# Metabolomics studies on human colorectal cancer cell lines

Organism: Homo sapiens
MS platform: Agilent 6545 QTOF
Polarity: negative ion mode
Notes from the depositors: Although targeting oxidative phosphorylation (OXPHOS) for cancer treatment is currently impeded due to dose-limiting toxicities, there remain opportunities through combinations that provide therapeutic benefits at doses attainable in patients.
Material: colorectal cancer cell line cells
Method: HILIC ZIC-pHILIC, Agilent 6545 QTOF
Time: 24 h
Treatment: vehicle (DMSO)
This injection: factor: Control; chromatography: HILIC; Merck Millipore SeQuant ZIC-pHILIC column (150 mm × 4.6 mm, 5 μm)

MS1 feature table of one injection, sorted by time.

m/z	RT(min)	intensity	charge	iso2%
282.034	16.51	3.7e3	-	-
463.091	16.51	3.3e3	-	-
354.075	16.51	2.2e3	-	-
257.926	16.51	1.9e3	-	-
325.045	16.51	1.9e3	-	-
378.096	16.51	1.8e3	-	-
361.028	16.53	7.6e3	-	-
302.098	16.53	5.5e3	-	-
701.086	16.53	4.9e3	1	-
311.188	16.53	3.3e3	-	-
372.043	16.53	2.7e3	-	-
366.040	16.53	2.5e3	-	-
366.012	16.53	2.3e3	-	-
673.095	16.53	2.0e3	-	-
247.455	16.53	1.9e3	-	-
333.050	16.54	6.4e3	1	-
350.060	16.54	5.8e3	-	-
171.077	16.54	2.2e3	-	-
417.186	16.55	6.3e3	-	-
529.043	16.55	3.0e3	-	-
310.078	16.55	2.3e3	-	-
353.097	16.55	2.3e3	-	-
87.009	16.55	2.2e3	-	-
436.085	16.55	2.2e3	-	-
695.106	16.55	1.9e3	-	-
311.167	16.56	6.2e3	-	-
265.019	16.56	4.8e3	-	-
344.037	16.56	3.7e3	-	-
243.081	16.56	3.7e3	-	-
153.067	16.56	3.1e3	-	-
695.077	16.56	3.0e3	-	-
112.040	16.56	2.8e3	-	-
252.014	16.56	2.8e3	-	-
659.127	16.56	2.4e3	-	-
651.113	16.56	2.3e3	-	-
282.055	16.56	2.2e3	-	-
362.030	16.56	1.8e3	-	-
421.995	16.56	1.8e3	-	-
254.077	16.57	8.0e3	1	-
260.088	16.57	7.3e3	-	-
144.065	16.57	4.6e3	-	-
333.071	16.57	3.4e3	-	-
1008.165	16.57	3.1e3	1	-
141.067	16.57	3.1e3	-	-
265.038	16.57	2.7e3	-	-
488.027	16.57	2.6e3	-	-
410.048	16.57	2.1e3	-	-
302.043	16.57	1.9e3	-	-
659.149	16.57	1.9e3	-	-
228.116	16.58	4.8e3	-	-
1030.148	16.58	3.9e3	-	-
658.124	16.58	3.4e3	-	-
238.127	16.58	2.9e3	-	-
342.024	16.58	2.9e3	-	-
187.071	16.58	2.2e3	-	-
162.065	16.59	3.0e3	-	-
181.061	16.59	2.9e3	-	-
326.033	16.59	2.9e3	-	-
223.170	16.59	2.7e3	-	-
659.118	16.59	2.5e3	-	-
95.953	16.59	2.4e3	-	-
322.088	16.59	2.0e3	-	-
197.072	16.59	1.9e3	-	-
199.954	16.59	1.9e3	-	-
320.051	16.59	1.8e3	-	-
160.007	16.60	6.4e3	-	-
254.097	16.60	4.6e3	-	-
986.184	16.60	3.3e3	-	-
242.098	16.60	3.1e3	-	-
330.058	16.60	3.0e3	-	-
329.118	16.60	2.7e3	-	-
416.112	16.60	2.7e3	-	-
438.983	16.60	2.6e3	-	-
210.105	16.60	2.2e3	-	-
140.072	16.60	2.1e3	-	-
309.039	16.60	2.0e3	-	-
210.088	16.62	5.6e3	-	-
170.997	16.62	4.1e3	-	-
205.052	16.62	3.8e3	-	-
262.087	16.62	3.4e3	-	-
964.202	16.62	3.3e3	1	-
171.012	16.62	2.9e3	-	-
185.056	16.62	2.8e3	-	-
86.025	16.62	2.7e3	-	-
418.189	16.62	2.0e3	-	-
87.068	16.62	1.9e3	-	-
99.045	16.63	7.1e3	-	-
283.048	16.63	6.8e3	-	-
243.061	16.63	5.8e3	-	-
288.085	16.63	5.5e3	-	-
197.056	16.63	3.6e3	-	-
184.109	16.63	2.7e3	-	-
391.092	16.63	1.9e3	-	-
329.060	16.64	6.0e3	-	-
321.107	16.64	4.6e3	-	-
329.088	16.64	4.1e3	-	-
87.057	16.64	3.1e3	-	-
199.072	16.64	2.4e3	-	-
723.065	16.64	2.2e3	-	-
152.534	16.64	2.0e3	-	-
261.090	16.65	7.2e3	-	-
198.088	16.65	3.1e3	-	-
360.032	16.65	2.6e3	-	-
547.193	16.65	2.0e3	-	-
99.057	16.66	7.0e3	-	-
155.083	16.66	3.8e3	-	-
547.167	16.66	2.9e3	-	-
352.096	16.67	7.4e3	-	-
260.107	16.67	3.9e3	-	-
160.023	16.67	3.0e3	-	-
233.038	16.67	2.4e3	-	-
204.069	16.68	2.2e3	-	-
204.052	16.69	3.5e3	-	-
417.211	16.69	3.3e3	-	-
216.098	16.69	2.8e3	-	-
818.203	16.69	2.1e3	-	-
368.108	16.71	7.3e3	-	-
111.001	16.71	3.1e3	-	-
110.985	16.71	2.6e3	-	-
366.130	16.72	5.5e3	-	-
468.127	16.72	2.8e3	-	-
418.100	16.72	2.3e3	-	-
295.092	16.72	1.9e3	-	-
265.084	16.72	1.9e3	-	-
796.220	16.72	1.8e3	-	-
533.103	16.73	2.8e3	-	-
862.167	16.73	2.6e3	-	-
840.186	16.73	2.5e3	-	-
603.985	16.73	2.1e3	-	-
310.124	16.73	1.9e3	-	-
167.043	16.74	3.3e3	-	-
181.062	16.74	2.1e3	-	-
71.024	16.75	7.2e3	-	-
489.141	16.75	2.9e3	-	-
511.123	16.76	4.3e3	-	-
267.159	16.76	2.9e3	-	-
369.110	16.76	2.3e3	-	-
221.011	16.76	1.9e3	-	-
148.991	16.76	1.8e3	-	-
101.037	16.78	5.2e3	-	-
359.118	16.78	4.5e3	-	-
175.025	16.78	2.8e3	-	-
359.140	16.78	2.5e3	-	-
156.945	16.78	2.0e3	-	-
113.037	16.80	6.7e3	-	-
320.027	16.80	2.8e3	-	-
261.093	16.80	2.7e3	-	-
139.998	16.80	2.1e3	-	-
85.041	16.81	3.5e3	-	-
85.030	16.82	6.5e3	-	-
60.994	16.82	4.0e3	-	-
118.952	16.82	2.7e3	-	-
244.032	16.84	1.9e3	-	-
180.951	16.85	3.1e3	-	-
257.923	16.85	1.9e3	-	-
352.097	16.86	4.0e3	1	-
61.003	16.86	2.1e3	-	-
217.033	16.89	3.8e3	-	-
369.108	16.89	1.8e3	-	-
152.027	16.90	1.9e3	-	-
320.023	16.91	3.2e3	-	-
373.082	16.91	2.5e3	-	-
178.044	16.91	2.0e3	-	-
288.075	16.92	6.4e3	1	-
288.095	16.92	3.4e3	-	-
152.012	16.93	3.6e3	-	-
329.110	16.93	2.8e3	-	-
193.052	16.93	2.3e3	-	-
123.993	16.94	5.3e3	-	-
351.092	16.94	2.7e3	-	-
122.998	16.95	4.6e3	-	-
148.065	16.97	6.3e3	-	-
520.128	16.97	2.5e3	-	-
300.048	16.98	2.8e3	-	-
100.041	16.98	2.5e3	-	-
208.021	16.98	2.0e3	-	-
1067.043	16.99	3.3e3	-	-
368.129	16.99	3.2e3	-	-
328.127	16.99	2.7e3	-	-
191.056	17.00	5.0e3	-	-
153.982	17.00	2.0e3	-	-
175.044	17.01	6.4e3	1	-
130.064	17.01	4.1e3	-	-
217.030	17.01	2.3e3	-	-
233.039	17.01	1.9e3	-	-
103.060	17.02	8.0e3	1	-
315.100	17.02	5.1e3	-	-
327.123	17.02	4.1e3	-	-
292.114	17.02	3.5e3	-	-
129.019	17.02	3.1e3	-	-
143.044	17.02	2.9e3	-	-
337.083	17.02	2.8e3	-	-
494.992	17.02	2.6e3	-	-
86.025	17.02	2.6e3	-	-
191.072	17.02	2.3e3	-	-
168.044	17.03	6.1e3	-	-
193.035	17.03	4.4e3	-	-
337.061	17.03	4.2e3	-	-
175.061	17.04	3.5e3	-	-
292.134	17.04	1.8e3	-	-
